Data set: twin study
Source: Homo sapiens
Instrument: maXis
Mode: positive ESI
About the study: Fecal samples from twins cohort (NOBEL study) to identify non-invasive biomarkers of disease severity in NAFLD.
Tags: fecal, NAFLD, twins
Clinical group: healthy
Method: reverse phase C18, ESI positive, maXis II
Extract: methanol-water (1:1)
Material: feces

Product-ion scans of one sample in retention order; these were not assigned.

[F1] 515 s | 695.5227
m/e;I(rel)
135.1215;21
193.1186;19
223.1337;25
266.2806;30
277.1487;25
309.2750;22
321.2386;185
322.2373;52
326.2980;25
414.3050;30
415.2995;28
534.5239;26
535.5220;38
552.4637;40
552.5364;335
553.5463;182
554.5427;48
554.7546;26
633.3525;22
674.5894;23
693.5468;51
695.5229;999

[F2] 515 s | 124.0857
m/e;I(rel)
83.0567;77
84.0541;53
108.0748;75
124.0845;999

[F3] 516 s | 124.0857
m/e;I(rel)
83.0603;112
84.0456;59
124.0854;999

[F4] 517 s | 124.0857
m/e;I(rel)
83.0558;112
84.0371;60
124.0839;999

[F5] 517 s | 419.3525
m/e;I(rel)
125.0593;28
141.0527;38
153.0536;541
154.0572;49
419.3528;999

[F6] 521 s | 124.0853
m/e;I(rel)
83.0581;118
107.0560;44
124.0859;999

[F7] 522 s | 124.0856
m/e;I(rel)
83.0580;118
124.0843;999

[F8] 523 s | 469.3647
m/e;I(rel)
167.9660;68
191.1319;87
252.1275;91
309.1653;95
409.1157;84
467.3012;68
469.3616;999

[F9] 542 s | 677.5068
m/e;I(rel)
128.0296;81
189.1255;18
219.2028;12
239.1372;12
259.2350;13
334.2472;16
348.2527;53
349.2508;18
417.2759;29
435.2827;132
436.2887;17
471.4332;18
544.4662;24
572.4670;17
590.3853;14
590.4800;187
591.4741;86
614.5353;15
615.5078;30
659.4966;25
660.4910;18
677.5084;999

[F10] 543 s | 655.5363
m/e;I(rel)
95.0860;224
106.0502;544
109.1038;125
121.1038;122
145.0615;306
149.1342;127
151.1540;130
163.0725;137
185.1330;120
251.2418;229
280.2667;231
308.2625;999
309.2630;342
312.2619;127
326.2838;165
330.2639;122
357.2812;189
360.3051;130
395.2941;160
413.3035;297
637.5286;299
638.5358;127

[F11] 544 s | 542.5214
m/e;I(rel)
97.0981;20
226.2584;21
240.2736;55
252.2694;62
270.2834;111
271.2838;32
272.2633;85
273.2656;32
288.2921;43
506.5007;60
524.5114;999
525.5143;264
526.5172;72
542.5192;201

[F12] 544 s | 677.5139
m/e;I(rel)
191.1066;34
209.0856;29
213.1390;33
243.0851;38
311.2618;39
348.2354;32
348.2539;51
357.2893;43
417.2817;65
435.2841;113
467.3410;38
502.4396;28
534.4499;28
544.3821;28
572.4680;43
590.4903;131
615.5126;37
616.5038;28
674.5385;29
675.4392;38
675.5153;129
677.5161;999

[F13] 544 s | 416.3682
m/e;I(rel)
101.0727;86
107.0517;74
111.1172;102
119.0525;59
119.0860;105
122.0736;148
139.0799;77
151.0742;999
152.0788;126
159.1111;71
165.0945;43
165.1659;151
173.0927;111
191.1061;225
192.1086;123
262.1971;49
398.2459;49
414.2652;59
416.3708;592

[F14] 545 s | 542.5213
m/e;I(rel)
83.0858;20
240.2724;45
252.2738;95
270.2794;173
271.2855;44
272.2616;89
273.2693;34
288.2947;51
506.5035;85
507.5021;49
524.5100;999
525.5139;304
526.5211;53
542.5199;271

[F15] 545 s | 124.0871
m/e;I(rel)
123.0863;84
123.9595;27
124.0385;108
124.0871;999

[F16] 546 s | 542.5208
m/e;I(rel)
95.0842;30
240.2706;51
252.2729;131
270.2816;175
271.2852;24
272.2641;100
288.2916;44
506.5037;105
507.4976;34
524.5121;999
525.5129;260
526.5118;46
542.5223;282

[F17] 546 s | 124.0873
m/e;I(rel)
83.0591;138
84.0432;23
84.0576;33
124.0877;999

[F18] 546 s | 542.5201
m/e;I(rel)
83.0821;25
140.1077;27
240.2771;24
252.2741;45
252.2921;33
253.2809;29
270.2801;136
271.2847;50
272.2618;59
288.2920;73
506.5029;64
507.5188;35
524.5103;999
525.5172;257
526.4832;20
526.5276;35
542.5231;208

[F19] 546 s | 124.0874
m/e;I(rel)
83.0592;38
124.0871;999

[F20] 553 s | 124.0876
m/e;I(rel)
84.0813;59
107.0626;47
124.0877;999

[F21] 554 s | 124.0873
m/e;I(rel)
107.0626;44
124.0878;999

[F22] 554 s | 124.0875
m/e;I(rel)
83.0593;50
84.0488;45
107.0558;37
124.0882;999

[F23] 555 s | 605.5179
m/e;I(rel)
95.0985;24
114.1024;20
119.0933;17
154.1584;20
181.1290;24
279.2470;23
305.2530;15
323.2042;22
323.2602;44
325.2104;24
367.1242;18
465.2318;18
491.2611;19
602.4901;56
602.5293;31
603.2876;24
603.3931;24
603.4549;25
603.5057;198
603.8354;20
603.8871;20
605.5200;999

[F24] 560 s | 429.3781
m/e;I(rel)
83.0880;25
137.0953;31
149.0972;35
163.1136;113
164.0842;58
165.0915;562
166.0946;33
175.1129;37
177.0928;51
191.1102;36
192.1093;24
205.1241;68
219.1415;103
233.1582;59
247.1774;31
261.1868;24
275.1973;32
303.2380;39
345.2807;24
401.3505;33
427.3109;38
429.3790;999

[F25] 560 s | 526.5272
m/e;I(rel)
81.0701;66
101.0806;39
111.1165;38
139.1447;38
165.0914;39
228.2134;49
242.2502;248
243.2544;154
254.2543;34
254.2799;54
266.2874;203
270.2839;123
284.2988;248
285.3104;93
301.7974;41
302.3093;87
401.3788;48
415.3625;36
508.4631;61
508.5181;999
509.5188;210
526.5229;231

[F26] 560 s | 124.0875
m/e;I(rel)
83.0588;119
124.0883;999

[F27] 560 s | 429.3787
m/e;I(rel)
139.0775;25
149.0981;42
163.1131;135
164.0841;25
165.0921;570
166.0952;74
175.1135;41
177.0921;37
187.1115;36
191.1077;70
201.1298;28
205.1239;55
219.1380;29
233.1598;33
275.1983;37
289.2182;49
303.2344;33
317.2599;23
401.3480;28
411.3662;33
427.3102;30
429.3784;999

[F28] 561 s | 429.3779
m/e;I(rel)
111.1162;23
121.0640;27
137.0972;34
149.0958;36
163.1124;125
164.0860;24
165.0924;477
166.0924;76
177.0916;52
189.1283;30
191.1072;64
203.1500;25
205.1250;58
219.1429;26
233.1554;41
275.2050;33
289.2221;39
303.2369;40
317.2481;25
401.3433;30
411.3690;30
429.3777;999

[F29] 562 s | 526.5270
m/e;I(rel)
81.0682;25
109.0867;20
109.1004;44
242.2482;90
254.2898;27
256.2634;51
266.2864;91
270.2905;40
284.2978;302
285.3031;35
288.2933;21
302.3113;97
303.3172;21
316.3189;21
430.3808;33
490.5027;73
508.5151;999
509.5218;368
510.5209;61
526.5273;350

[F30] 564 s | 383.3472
m/e;I(rel)
101.0742;17
122.0744;16
135.0999;15
137.0563;19
146.0880;17
170.0811;21
171.0954;33
172.1010;53
173.1104;24
185.1096;26
186.1152;62
186.2386;25
187.1274;210
188.1356;23
195.0953;15
199.1207;39
200.1309;15
201.1486;37
253.1018;26
267.0871;18
381.1890;24
383.3491;999

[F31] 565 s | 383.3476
m/e;I(rel)
87.0459;12
109.0982;16
130.0650;13
136.0936;13
171.0936;11
172.0855;11
172.1019;15
174.1136;13
179.1054;18
184.0988;10
185.1059;22
186.1150;84
187.1243;161
188.1361;22
189.1311;11
198.1154;21
199.1271;28
200.1226;15
213.1452;24
223.1036;11
369.3273;11
383.3477;999

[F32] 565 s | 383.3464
m/e;I(rel)
138.0919;15
159.0945;16
171.0906;18
172.1001;30
173.1051;15
174.1185;38
185.1068;26
186.1170;51
187.1241;164
188.1292;41
199.1217;46
200.1335;25
212.1317;15
213.1368;17
229.1853;15
251.1265;18
267.1268;17
284.2231;15
293.1415;18
305.2659;15
354.3457;19
383.3455;999

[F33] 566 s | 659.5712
m/e;I(rel)
81.0679;175
95.0864;201
111.0786;117
121.1040;266
133.1026;159
135.1184;226
143.1110;142
149.0957;117
149.1350;460
163.1504;556
169.1262;173
191.1830;282
209.1579;152
237.1931;124
247.2461;138
263.2094;140
265.2590;320
283.2667;719
299.2527;154
323.2780;159
359.2983;999
360.3025;331

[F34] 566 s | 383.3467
m/e;I(rel)
123.0403;50
131.0729;67
157.0753;57
172.1006;43
179.1035;43
180.0744;45
187.1262;654
197.1093;100
199.1234;178
200.1310;216
213.1378;67
219.0365;62
242.1758;57
307.1642;40
327.2714;50
338.2825;38
368.3272;67
381.2176;50
383.3454;999

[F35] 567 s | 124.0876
m/e;I(rel)
122.9664;31
123.0899;69
123.9643;138
124.0873;999

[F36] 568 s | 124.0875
m/e;I(rel)
123.0916;67
123.9639;28
124.0345;108
124.0520;44
124.0869;999

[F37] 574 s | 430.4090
m/e;I(rel)
79.0536;12
81.0706;17
95.0853;23
105.0654;13
107.0860;19
109.1000;15
111.1199;14
136.1225;10
155.1055;13
165.0914;12
166.1280;12
211.1193;10
237.1050;9
262.2196;10
281.1346;12
296.1620;11
300.2958;15
301.2888;9
333.2495;11
397.3923;13
428.3128;16
430.4113;999

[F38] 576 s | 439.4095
m/e;I(rel)
83.0912;21
109.0812;21
138.0643;17
181.0961;15
197.0676;18
208.0692;15
237.2162;11
249.1008;9
264.1285;11
285.2335;26
305.2252;13
307.1548;18
325.1684;16
339.2476;25
353.1954;19
377.1953;13
381.2301;11
437.2003;36
439.4118;999

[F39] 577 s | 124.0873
m/e;I(rel)
79.0560;44
83.0594;25
124.0881;999

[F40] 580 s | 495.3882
m/e;I(rel)
180.0982;68
207.0991;50
208.0818;57
208.1029;39
268.3041;48
278.1521;39
313.8129;48
333.2027;66
386.7902;41
421.2875;39
469.4565;43
492.4810;61
495.3893;999

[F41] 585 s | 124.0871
m/e;I(rel)
83.0609;173
124.0878;999

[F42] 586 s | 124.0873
m/e;I(rel)
83.0594;87
124.0877;999

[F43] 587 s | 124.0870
m/e;I(rel)
107.0618;50
124.0873;999

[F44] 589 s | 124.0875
m/e;I(rel)
123.0904;66
123.9506;14
123.9688;22
124.0060;27
124.0380;125
124.0867;999

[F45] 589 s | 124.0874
m/e;I(rel)
106.0777;68
124.0873;999

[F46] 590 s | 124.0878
m/e;I(rel)
123.0739;27
123.0931;170
123.9629;120
124.0371;145
124.0872;999

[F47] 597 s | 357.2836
m/e;I(rel)
80.9510;50
95.0810;62
101.0664;50
105.0702;65
115.0780;55
123.1167;43
159.1100;53
163.1504;112
171.1271;45
189.1520;58
195.1427;43
207.1250;62
211.1474;96
221.1508;81
225.1621;48
247.1608;72
261.1885;65
285.2025;84
317.1364;48
355.0840;81
355.2816;65
357.2842;999

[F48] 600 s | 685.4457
m/e;I(rel)
156.9461;41
164.9185;36
184.8878;37
235.9655;59
253.9326;41
255.2225;42
295.9013;48
326.2530;37
327.0788;48
342.1247;41
349.0574;41
408.9638;46
439.9948;27
448.9222;39
466.0554;41
472.9270;42
495.4737;42
522.9100;39
560.4975;32
682.6138;36
682.6564;32
685.4478;999

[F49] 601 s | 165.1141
m/e;I(rel)
83.0592;159
104.9969;76
107.0658;67
121.0892;44
124.0849;53
125.0854;113
126.0856;76
137.1087;90
148.0957;76
149.0692;55
165.1143;999
